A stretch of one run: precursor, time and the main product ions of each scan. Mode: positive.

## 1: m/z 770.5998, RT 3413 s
184.0062 ... 229 | 627.6122 ... 88 | 628.7011 ... 267 | 629.6086 ... 1000

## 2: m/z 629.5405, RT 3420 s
270.2342 ... 50 | 341.3377 ... 593 | 342.3219 ... 1000 | 343.3151 ... 493

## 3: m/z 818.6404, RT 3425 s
184.0084 ... 112 | 633.6686 ... 409 | 635.6174 ... 43 | 677.6556 ... 218 | 759.6226 ... 1000 | 760.6689 ... 51 |
775.6291 ... 115

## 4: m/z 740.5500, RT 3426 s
361.2935 ... 142 | 362.3055 ... 256 | 363.2849 ... 156 | 378.3028 ... 675 | 379.2962 ... 1000 | 380.2714 ... 540 |
599.5920 ... 157 | 681.5561 ... 886 | 697.5449 ... 41 | 722.6093 ... 288

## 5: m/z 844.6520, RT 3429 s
184.0446 ... 44 | 659.6779 ... 1000 | 703.6903 ... 100 | 785.6794 ... 179 | 786.6761 ... 364 | 826.7778 ... 50

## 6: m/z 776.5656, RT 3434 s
183.9992 ... 750 | 184.9833 ... 159 | 387.3022 ... 284 | 390.3032 ... 1000 | 392.3427 ... 90 | 416.4034 ... 48 |
418.4353 ... 71 | 591.6010 ... 102 | 758.6158 ... 169

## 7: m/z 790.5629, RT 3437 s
120.9661 ... 85 | 146.9818 ... 40 | 164.0083 ... 161 | 184.0734 ... 1000 | 185.0769 ... 263 | 186.0776 ... 190 |
341.3054 ... 42 | 627.5344 ... 102 | 649.5170 ... 376 | 731.4982 ... 54 | 747.4920 ... 53

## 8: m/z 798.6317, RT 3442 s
183.9999 ... 542 | 184.9879 ... 83 | 614.5952 ... 156 | 615.6119 ... 65 | 737.7531 ... 118 | 738.6180 ... 1000 |
739.5652 ... 488 | 755.5272 ... 74

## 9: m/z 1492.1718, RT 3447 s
718.6934 ... 906 | 732.7039 ... 129 | 744.6770 ... 82 | 745.7223 ... 93 | 746.7241 ... 103 | 747.7517 ... 46 |
748.6863 ... 53 | 774.6956 ... 1000 | 788.7582 ... 146 | 957.7899 ... 75 | 1433.2197 ... 64

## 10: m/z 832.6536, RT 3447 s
146.9818 ... 175 | 184.0733 ... 1000 | 627.5343 ... 65 | 649.5169 ... 428 | 773.5112 ... 66

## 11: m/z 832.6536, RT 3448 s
184.0008 ... 90 | 633.6477 ... 75 | 649.5893 ... 132 | 773.5525 ... 1000 | 774.6757 ... 149

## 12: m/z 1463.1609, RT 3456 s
718.6464 ... 193 | 719.6893 ... 239 | 720.6502 ... 1000 | 733.7762 ... 41 | 734.6536 ... 107 | 744.6385 ... 794 |
745.6427 ... 257 | 746.6326 ... 112 | 758.6368 ... 132 | 903.6917 ... 46 | 927.7190 ... 90 | 1405.1215 ... 53

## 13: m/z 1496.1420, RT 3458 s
720.7021 ... 745 | 721.6851 ... 1000 | 722.7656 ... 871 | 723.7087 ... 357 | 734.7146 ... 123 | 736.7548 ... 208 |
774.7832 ... 400 | 775.7693 ... 817 | 776.8057 ... 830 | 777.8489 ... 342 | 789.8759 ... 226 | 790.7778 ... 233 |
959.9072 ... 155 | 1124.6577 ... 288 | 1136.3518 ... 131 | 1137.4807 ... 208 | 1138.3661 ... 162 | 1438.2972 ... 190

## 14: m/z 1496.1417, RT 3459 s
720.6481 ... 772 | 721.6332 ... 1000 | 722.6631 ... 362 | 734.6796 ... 69 | 735.7130 ... 142 | 736.7961 ... 63 |
774.6559 ... 509 | 775.6809 ... 750 | 776.7710 ... 322 | 788.6820 ... 112 | 789.7559 ... 125 | 790.6776 ... 69 |
957.8217 ... 68 | 958.7318 ... 122 | 959.6366 ... 80 | 1136.5408 ... 72 | 1436.3171 ... 57 | 1437.2167 ... 85

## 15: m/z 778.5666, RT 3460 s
184.0216 ... 146 | 185.0256 ... 68 | 186.0248 ... 58 | 385.3145 ... 193 | 386.3160 ... 328 | 387.2922 ... 215 |
389.3603 ... 254 | 390.3408 ... 652 | 392.3239 ... 757 | 393.3478 ... 1000 | 394.3354 ... 471 | 637.6926 ... 51 |
734.6116 ... 46 | 759.6801 ... 169 | 760.6567 ... 509

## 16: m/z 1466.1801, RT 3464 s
718.6718 ... 49 | 719.7550 ... 75 | 720.6635 ... 1000 | 721.6498 ... 638 | 722.6248 ... 247 | 734.6667 ... 126 |
735.6332 ... 89 | 744.6566 ... 332 | 745.6548 ... 499 | 746.6500 ... 818 | 747.6393 ... 115 | 758.6647 ... 67 |
759.6534 ... 89 | 760.6867 ... 124 | 903.6688 ... 60 | 928.7191 ... 72 | 929.7104 ... 72 | 1407.1128 ... 87

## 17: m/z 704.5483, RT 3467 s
339.3554 ... 175 | 340.3574 ... 261 | 341.3457 ... 144 | 364.3268 ... 728 | 365.3128 ... 1000 | 366.2940 ... 501 |
390.3098 ... 55 | 391.3258 ... 103 | 392.3595 ... 51 | 685.6456 ... 84 | 686.6542 ... 276

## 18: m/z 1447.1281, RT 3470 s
603.5720 ... 52 | 604.6495 ... 99 | 605.5444 ... 59 | 703.5696 ... 40 | 744.6724 ... 256 | 745.8308 ... 414 |
746.6550 ... 1000

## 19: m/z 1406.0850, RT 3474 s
339.2552 ... 157 | 340.3012 ... 113 | 364.2070 ... 504 | 365.3315 ... 200 | 390.2675 ... 43 | 561.7253 ... 129 |
562.6262 ... 157 | 563.6655 ... 75 | 702.5651 ... 655 | 703.5616 ... 1000 | 704.5622 ... 465 | 924.7842 ... 117 |
925.7950 ... 369 | 926.8308 ... 290

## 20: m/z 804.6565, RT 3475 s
385.2792 ... 42 | 386.3414 ... 82 | 387.2560 ... 42 | 418.3126 ... 173 | 419.3163 ... 336 | 420.3126 ... 168 |
605.5862 ... 1000 | 619.6357 ... 86 | 635.5667 ... 83 | 663.6346 ... 44 | 745.6275 ... 47 | 746.6439 ... 402 |
786.5490 ... 86

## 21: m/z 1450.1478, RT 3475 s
606.6312 ... 42 | 704.7021 ... 78 | 718.6305 ... 76 | 732.7981 ... 48 | 744.6738 ... 46 | 746.0397 ... 62 |
746.6882 ... 757 | 747.6416 ... 1000 | 748.6306 ... 533 | 970.9574 ... 43

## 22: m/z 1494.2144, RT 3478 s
746.7051 ... 786 | 747.7336 ... 1000 | 748.7203 ... 373 | 760.7166 ... 118 | 761.7230 ... 164 | 762.8122 ... 52 |
929.7998 ... 55 | 930.7657 ... 94 | 931.7611 ... 43

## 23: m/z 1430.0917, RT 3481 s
339.2572 ... 264 | 340.3079 ... 84 | 364.2128 ... 308 | 365.3137 ... 62 | 390.2608 ... 509 | 391.2931 ... 189 |
462.3118 ... 42 | 561.5870 ... 87 | 562.5539 ... 85 | 587.5497 ... 192 | 588.5869 ... 88 | 702.5282 ... 581 |
703.5804 ... 443 | 710.6252 ... 44 | 728.5732 ... 1000 | 729.5891 ... 789 | 950.7887 ... 362 | 951.8256 ... 433

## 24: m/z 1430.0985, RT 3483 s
339.2925 ... 217 | 364.2504 ... 223 | 390.2954 ... 444 | 561.5696 ... 122 | 587.5751 ... 168 | 702.6099 ... 710 |
710.6106 ... 63 | 726.7141 ... 52 | 728.0058 ... 139 | 728.6445 ... 1000 | 950.8162 ... 511

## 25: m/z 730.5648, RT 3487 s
184.0732 ... 352 | 293.3027 ... 43 | 339.2889 ... 625 | 340.2925 ... 1000 | 341.2952 ... 586 | 390.2769 ... 83 |
391.2799 ... 160 | 392.2827 ... 100

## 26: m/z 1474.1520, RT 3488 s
728.6495 ... 102 | 744.8240 ... 50 | 746.6508 ... 567 | 772.7510 ... 1000 | 869.0137 ... 58 | 1147.8265 ... 43 |
1457.4515 ... 63

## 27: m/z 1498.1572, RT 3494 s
604.6155 ... 204 | 746.9344 ... 412 | 747.6932 ... 441 | 748.7603 ... 205 | 751.6974 ... 118 | 762.9513 ... 169 |
771.2992 ... 83 | 772.0371 ... 157 | 796.7698 ... 454 | 797.7574 ... 1000 | 936.7557 ... 413 | 997.8826 ... 150 |
1125.1124 ... 208 | 1126.4182 ... 482 | 1217.5576 ... 80 | 1352.8995 ... 304 | 1386.9153 ... 156 | 1481.5658 ... 218

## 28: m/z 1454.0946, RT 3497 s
339.3082 ... 42 | 361.2874 ... 93 | 364.2881 ... 89 | 392.3185 ... 312 | 561.5756 ... 58 | 611.6723 ... 86 |
702.5869 ... 359 | 734.7631 ... 50 | 752.5944 ... 1000 | 952.8605 ... 156 | 974.8285 ... 149

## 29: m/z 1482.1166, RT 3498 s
720.6932 ... 507 | 721.6952 ... 487 | 722.7087 ... 347 | 733.5961 ... 171 | 734.7094 ... 469 | 735.6973 ... 909 |
736.5410 ... 240 | 746.7747 ... 481 | 747.7501 ... 1000 | 748.7917 ... 457 | 760.7512 ... 299 | 761.6410 ... 473 |
774.9330 ... 179 | 919.3640 ... 273 | 981.0177 ... 141 | 1063.0538 ... 122 | 1335.8842 ... 128 | 1422.9114 ... 117

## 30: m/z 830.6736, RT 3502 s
183.9797 ... 706 | 429.7999 ... 54 | 444.4107 ... 101 | 470.3498 ... 210 | 548.3680 ... 82 | 574.7712 ... 82 |
605.5416 ... 281 | 631.6438 ... 1000 | 645.6605 ... 932 | 646.4415 ... 73 | 647.6545 ... 157 | 655.5833 ... 98 |
689.6967 ... 462 | 771.6246 ... 864 | 772.6894 ... 240 | 787.6033 ... 263 | 794.9531 ... 64 | 812.7751 ... 601

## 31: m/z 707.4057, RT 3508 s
184.0173 ... 483 | 322.0184 ... 399 | 333.3342 ... 278 | 350.4246 ... 44 | 351.3677 ... 1000 | 561.6869 ... 81 |
564.6321 ... 67 | 565.6277 ... 151 | 566.6519 ... 211 | 583.6074 ... 166 | 587.7773 ... 74 | 609.6564 ... 138 |
689.0161 ... 68 | 690.3022 ... 729

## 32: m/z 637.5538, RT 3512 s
307.3225 ... 1000 | 311.3395 ... 68 | 563.6984 ... 44 | 581.3462 ... 120 | 619.6597 ... 292

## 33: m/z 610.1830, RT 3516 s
147.0658 ... 169 | 149.0450 ... 567 | 167.0556 ... 66 | 221.0846 ... 801 | 225.0432 ... 92 | 239.0953 ... 227 |
266.9993 ... 540 | 268.9785 ... 48 | 281.0515 ... 602 | 285.0099 ... 1000 | 299.0621 ... 420 | 326.9662 ... 127 |
344.9769 ... 160 | 355.0705 ... 770 | 356.0709 ... 51 | 400.9850 ... 474 | 415.0374 ... 66 | 418.9956 ... 134

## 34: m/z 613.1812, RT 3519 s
149.0447 ... 304 | 221.0842 ... 378 | 222.0850 ... 257 | 223.0806 ... 231 | 281.0512 ... 158 | 282.0522 ... 185 |
283.0480 ... 160 | 285.0095 ... 156 | 286.0097 ... 171 | 287.0063 ... 210 | 300.0633 ... 130 | 355.0702 ... 443 |
356.0703 ... 832 | 357.0673 ... 991 | 358.0679 ... 1000 | 402.9834 ... 136 | 403.9826 ... 193 | 418.0343 ... 143

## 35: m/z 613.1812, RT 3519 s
221.0370 ... 40 | 282.0242 ... 41 | 355.0793 ... 376 | 356.0552 ... 749 | 357.0544 ... 894 | 358.0616 ... 1000 |
372.1595 ... 41 | 373.0810 ... 48 | 374.0858 ... 47 | 580.2360 ... 102 | 596.0658 ... 76

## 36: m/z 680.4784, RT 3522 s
221.1018 ... 104 | 279.2597 ... 46 | 424.5028 ... 67 | 441.3239 ... 47 | 507.5410 ... 49 | 536.6807 ... 59 |
539.6611 ... 55 | 552.4284 ... 77 | 566.9748 ... 52 | 568.7324 ... 83 | 621.5983 ... 51 | 625.0214 ... 47 |
644.7775 ... 55 | 645.3992 ... 60 | 657.8062 ... 57 | 661.7211 ... 87 | 662.8073 ... 198 | 663.6526 ... 1000

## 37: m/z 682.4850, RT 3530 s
163.1128 ... 56 | 223.0721 ... 73 | 279.3407 ... 49 | 386.3662 ... 68 | 418.2332 ... 98 | 426.4717 ... 78 |
502.5439 ... 134 | 509.5065 ... 51 | 537.6321 ... 248 | 563.4861 ... 72 | 586.0298 ... 81 | 598.5875 ... 55 |
608.4628 ... 80 | 625.4002 ... 68 | 626.6088 ... 74 | 639.5380 ... 74 | 664.5803 ... 244 | 665.6014 ... 1000

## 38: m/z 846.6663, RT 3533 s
184.0199 ... 103 | 661.6429 ... 385 | 705.7106 ... 1000 | 786.8721 ... 97 | 787.6991 ... 431 | 788.8325 ... 421

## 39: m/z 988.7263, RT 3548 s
352.1990 ... 248 | 617.6535 ... 125 | 628.9780 ... 345 | 646.7375 ... 459 | 689.7669 ... 170 | 770.7923 ... 163 |
788.7125 ... 323 | 796.6858 ... 133 | 810.8646 ... 189 | 826.7808 ... 212 | 865.1650 ... 116 | 892.6062 ... 194 |
927.2057 ... 201 | 928.6147 ... 127 | 945.8680 ... 170 | 952.6750 ... 183 | 970.6241 ... 1000 | 971.6671 ... 447

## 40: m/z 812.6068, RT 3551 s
184.0140 ... 52 | 628.6459 ... 151 | 629.6409 ... 54 | 751.9681 ... 160 | 752.6645 ... 1000 | 753.5441 ... 303

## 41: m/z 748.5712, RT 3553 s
184.0732 ... 1000 | 185.0768 ... 228 | 186.0777 ... 107

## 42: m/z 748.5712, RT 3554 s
184.0161 ... 361 | 185.0172 ... 76 | 605.6820 ... 98 | 606.8040 ... 158 | 607.6881 ... 1000

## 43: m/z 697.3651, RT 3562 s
305.3236 ... 183 | 323.3341 ... 1000 | 340.0121 ... 288 | 678.7115 ... 43 | 680.2396 ... 704

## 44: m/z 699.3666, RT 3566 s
249.3085 ... 46 | 281.3488 ... 93 | 323.3214 ... 794 | 324.3806 ... 544 | 325.3134 ... 457 | 340.0186 ... 187 |
341.0523 ... 121 | 341.9846 ... 297 | 680.6312 ... 98 | 681.7983 ... 495 | 682.4211 ... 1000

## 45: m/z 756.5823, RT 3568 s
95.0852 ... 51 | 146.9817 ... 76 | 184.0733 ... 125 | 294.3156 ... 42 | 295.3191 ... 47 | 363.2896 ... 578 |
364.2925 ... 1000 | 365.2955 ... 625 | 391.3196 ... 48 | 392.2933 ... 115 | 393.2959 ... 163 | 394.2986 ... 101 |
551.5434 ... 69 | 697.5154 ... 168

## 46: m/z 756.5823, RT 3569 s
363.3215 ... 190 | 364.3265 ... 345 | 365.3131 ... 250 | 366.2987 ... 42 | 392.3403 ... 699 | 393.3208 ... 1000 |
394.3205 ... 539 | 615.6417 ... 196 | 697.5925 ... 297 | 737.7325 ... 50 | 738.6520 ... 288

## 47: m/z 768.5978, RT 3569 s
95.0852 ... 44 | 97.1010 ... 48 | 120.9661 ... 315 | 146.9818 ... 514 | 164.0084 ... 513 | 184.0734 ... 1000 |
236.2374 ... 84 | 341.3054 ... 51 | 441.2379 ... 57 | 563.5403 ... 359 | 585.5225 ... 182 | 605.5506 ... 562 |
627.5320 ... 516 | 709.5149 ... 556 | 725.5096 ... 68 | 768.5909 ... 41

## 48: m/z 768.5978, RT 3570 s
184.0166 ... 45 | 627.6448 ... 394 | 708.8241 ... 74 | 709.6265 ... 1000 | 725.5971 ... 310

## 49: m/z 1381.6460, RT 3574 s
721.6666 ... 272 | 751.7628 ... 326 | 789.8457 ... 252 | 810.8195 ... 356 | 811.7229 ... 251 | 814.8928 ... 354 |
815.8176 ... 1000 | 853.7418 ... 333 | 1016.0145 ... 412 | 1066.9512 ... 310 | 1124.7906 ... 398 | 1177.2078 ... 403 |
1178.8906 ... 263 | 1280.8888 ... 263 | 1345.6104 ... 376 | 1360.3303 ... 298 | 1362.9910 ... 453 | 1364.3719 ... 488

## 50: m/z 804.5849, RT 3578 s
359.2893 ... 107 | 387.2931 ... 115 | 392.3004 ... 708 | 413.3250 ... 283 | 418.3405 ... 375 | 444.3869 ... 69 |
446.3560 ... 674 | 605.6190 ... 1000 | 619.6026 ... 90 | 663.6886 ... 77 | 746.6797 ... 41 | 760.6236 ... 63 |
786.6458 ... 231

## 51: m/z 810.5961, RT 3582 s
146.9818 ... 1000 | 184.0734 ... 358 | 467.2535 ... 54 | 605.5507 ... 536 | 627.5319 ... 889 | 751.5240 ... 287 |
810.5998 ... 116

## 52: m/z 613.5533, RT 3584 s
279.2834 ... 83 | 287.3379 ... 66 | 305.3640 ... 92 | 307.3602 ... 566 | 355.1278 ... 124 | 356.1060 ... 181 |
357.1366 ... 279 | 358.1917 ... 253 | 359.1146 ... 102 | 501.4776 ... 92 | 555.7429 ... 44 | 557.5110 ... 1000 |
558.4822 ... 45 | 595.6724 ... 479 | 596.6534 ... 52

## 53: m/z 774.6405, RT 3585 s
184.0158 ... 1000 | 185.0031 ... 145 | 633.6998 ... 245 | 731.6281 ... 175

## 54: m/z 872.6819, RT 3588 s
184.0080 ... 52 | 309.3166 ... 233 | 464.5215 ... 40 | 687.6723 ... 1000 | 731.5674 ... 156 | 771.6541 ... 107 |
774.6045 ... 44 | 790.6851 ... 76 | 812.5916 ... 78 | 813.6363 ... 230 | 814.7347 ... 328 | 829.4120 ... 51 |
854.8513 ... 139 | 855.6971 ... 62

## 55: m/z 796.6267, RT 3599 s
183.9929 ... 378 | 655.6169 ... 1000 | 736.6193 ... 144 | 737.5756 ... 93

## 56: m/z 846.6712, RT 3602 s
146.9818 ... 62 | 184.0733 ... 1000 | 661.6129 ... 107 | 663.5637 ... 53 | 705.5722 ... 102 | 787.5530 ... 86

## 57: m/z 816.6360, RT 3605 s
183.9575 ... 1000 | 184.9695 ... 284 | 185.9871 ... 113 | 631.6107 ... 285 | 693.5889 ... 45 | 757.5725 ... 185 |
773.6048 ... 78 | 816.6441 ... 105

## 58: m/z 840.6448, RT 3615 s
183.9748 ... 1000 | 633.6781 ... 58 | 655.6254 ... 628 | 753.6168 ... 57 | 781.6982 ... 124 | 782.7350 ... 48

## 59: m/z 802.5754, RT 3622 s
183.9834 ... 101 | 414.3023 ... 82 | 661.6581 ... 125 | 679.6518 ... 87 | 759.5639 ... 1000

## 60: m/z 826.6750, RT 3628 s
120.9659 ... 93 | 124.9995 ... 49 | 184.0733 ... 1000 | 185.0768 ... 104 | 222.0137 ... 62 | 643.5837 ... 49

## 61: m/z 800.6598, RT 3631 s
183.9830 ... 1000 | 184.9935 ... 190 | 186.0042 ... 52 | 659.6818 ... 172 | 757.6153 ... 116 | 782.7979 ... 76

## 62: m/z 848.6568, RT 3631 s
184.0735 ... 188 | 848.6588 ... 1000

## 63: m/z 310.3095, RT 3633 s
309.3267 ... 541 | 310.1686 ... 6 | 310.2010 ... 5 | 310.2183 ... 7 | 310.2494 ... 6 | 310.3097 ... 1000 |
310.3835 ... 7

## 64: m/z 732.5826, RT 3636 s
95.0853 ... 52 | 97.1010 ... 42 | 135.1169 ... 41 | 184.0734 ... 1000 | 266.2841 ... 48 | 267.2879 ... 55 |
339.2894 ... 263 | 340.2928 ... 421 | 341.2957 ... 243 | 364.2610 ... 64 | 365.2646 ... 86 | 366.2672 ... 52 |
367.3209 ... 309 | 368.3242 ... 590 | 369.3270 ... 420 | 393.2960 ... 70 | 394.2986 ... 43

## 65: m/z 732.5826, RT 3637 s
184.0250 ... 175 | 339.3416 ... 112 | 340.3698 ... 176 | 341.3749 ... 100 | 364.3325 ... 720 | 365.3347 ... 1000 |
366.3292 ... 490 | 367.3716 ... 177 | 368.3716 ... 307 | 369.3790 ... 202 | 392.3588 ... 502 | 393.3553 ... 777 |
394.3581 ... 448 | 591.8174 ... 49 | 713.7375 ... 91 | 714.7057 ... 483

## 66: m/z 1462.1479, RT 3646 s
392.3508 ... 610 | 393.3183 ... 522 | 394.4193 ... 94 | 590.9705 ... 251 | 592.1626 ... 215 | 713.7069 ... 86 |
718.8279 ... 140 | 730.6991 ... 431 | 731.7177 ... 1000 | 732.8112 ... 164 | 821.8351 ... 84 | 897.6234 ... 304 |
955.1646 ... 148 | 982.1282 ... 463 | 983.0309 ... 82 | 992.3317 ... 154 | 1426.1902 ... 281 | 1444.2024 ... 147

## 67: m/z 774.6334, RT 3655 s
183.9966 ... 1000 | 184.9908 ... 171 | 731.5715 ... 60 | 774.6254 ... 587

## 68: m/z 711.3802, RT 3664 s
294.3122 ... 157 | 337.3552 ... 914 | 340.0326 ... 253 | 441.3603 ... 311 | 442.3186 ... 371 | 443.4432 ... 99 |
446.3753 ... 76 | 564.7253 ... 241 | 565.7112 ... 186 | 586.7161 ... 194 | 587.6664 ... 174 | 590.7188 ... 1000 |
591.7551 ... 570 | 612.6600 ... 787 | 613.7631 ... 395 | 692.7495 ... 153 | 693.8494 ... 271 | 694.6054 ... 547

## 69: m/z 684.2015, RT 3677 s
147.0657 ... 81 | 149.0450 ... 272 | 207.0326 ... 95 | 221.0845 ... 451 | 223.0641 ... 73 | 225.0431 ... 250 |
239.0952 ... 138 | 266.9992 ... 85 | 281.0514 ... 179 | 285.0099 ... 163 | 299.0621 ... 121 | 341.0179 ... 1000 |
355.0704 ... 638 | 359.0288 ... 715 | 400.9848 ... 165 | 418.9956 ... 44 | 429.0887 ... 391 | 475.0032 ... 76

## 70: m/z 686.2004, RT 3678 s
149.0447 ... 481 | 221.0843 ... 700 | 223.0795 ... 218 | 225.0428 ... 349 | 281.0511 ... 233 | 285.0095 ... 211 |
341.0176 ... 895 | 342.0179 ... 552 | 343.0153 ... 1000 | 355.0702 ... 610 | 356.0702 ... 312 | 357.0675 ... 637 |
359.0283 ... 716 | 360.0292 ... 384 | 361.0257 ... 651 | 429.0875 ... 219 | 430.0895 ... 233 | 431.0867 ... 572

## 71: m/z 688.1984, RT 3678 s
149.0448 ... 365 | 221.0843 ... 425 | 223.0805 ... 348 | 225.0433 ... 233 | 341.0174 ... 297 | 342.0176 ... 381 |
343.0151 ... 1000 | 344.0151 ... 367 | 345.0133 ... 395 | 356.0698 ... 222 | 357.0677 ... 623 | 358.0677 ... 261 |
359.0591 ... 275 | 361.0257 ... 692 | 362.0268 ... 327 | 363.0229 ... 290 | 431.0867 ... 336 | 433.0846 ... 244

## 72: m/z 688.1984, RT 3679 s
341.0374 ... 46 | 342.0763 ... 68 | 343.0121 ... 121 | 344.0261 ... 49 | 345.0293 ... 77 | 355.0656 ... 63 |
356.0720 ... 82 | 357.0674 ... 198 | 358.0514 ... 85 | 359.1046 ... 102 | 429.0858 ... 148 | 430.1354 ... 240 |
431.0886 ... 1000 | 432.0912 ... 545 | 433.0851 ... 815 | 670.9825 ... 42

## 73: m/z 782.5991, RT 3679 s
95.0854 ... 55 | 119.0856 ... 41 | 146.9817 ... 1000 | 184.0733 ... 857 | 203.1791 ... 67 | 264.2677 ... 82 |
322.3473 ... 63 | 323.3503 ... 79 | 361.2734 ... 163 | 362.2772 ... 207 | 363.2794 ... 105 | 393.3355 ... 155 |
420.3250 ... 43 | 421.3249 ... 67 | 577.5126 ... 376 | 577.5931 ... 44 | 599.4982 ... 630 | 723.5221 ... 199

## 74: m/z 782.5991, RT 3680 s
361.2812 ... 148 | 362.2824 ... 204 | 363.2845 ... 89 | 390.3070 ... 249 | 393.3512 ... 111 | 420.3627 ... 742 |
421.3450 ... 1000 | 422.3294 ... 440 | 599.5631 ... 63 | 641.6476 ... 289 | 723.5682 ... 467 | 763.6420 ... 171 |
764.6357 ... 254

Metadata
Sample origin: Homo sapiens
MS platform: LTQ Orbitrap Velos
Study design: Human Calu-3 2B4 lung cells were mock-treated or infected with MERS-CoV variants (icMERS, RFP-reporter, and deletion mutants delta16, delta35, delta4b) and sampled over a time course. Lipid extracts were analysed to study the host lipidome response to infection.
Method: lipidomics, positive mode
Material: Calu-3 2B4 cells
Time: 12 hours
Treatment: MERS-CoV delta4b mutant infection
Project: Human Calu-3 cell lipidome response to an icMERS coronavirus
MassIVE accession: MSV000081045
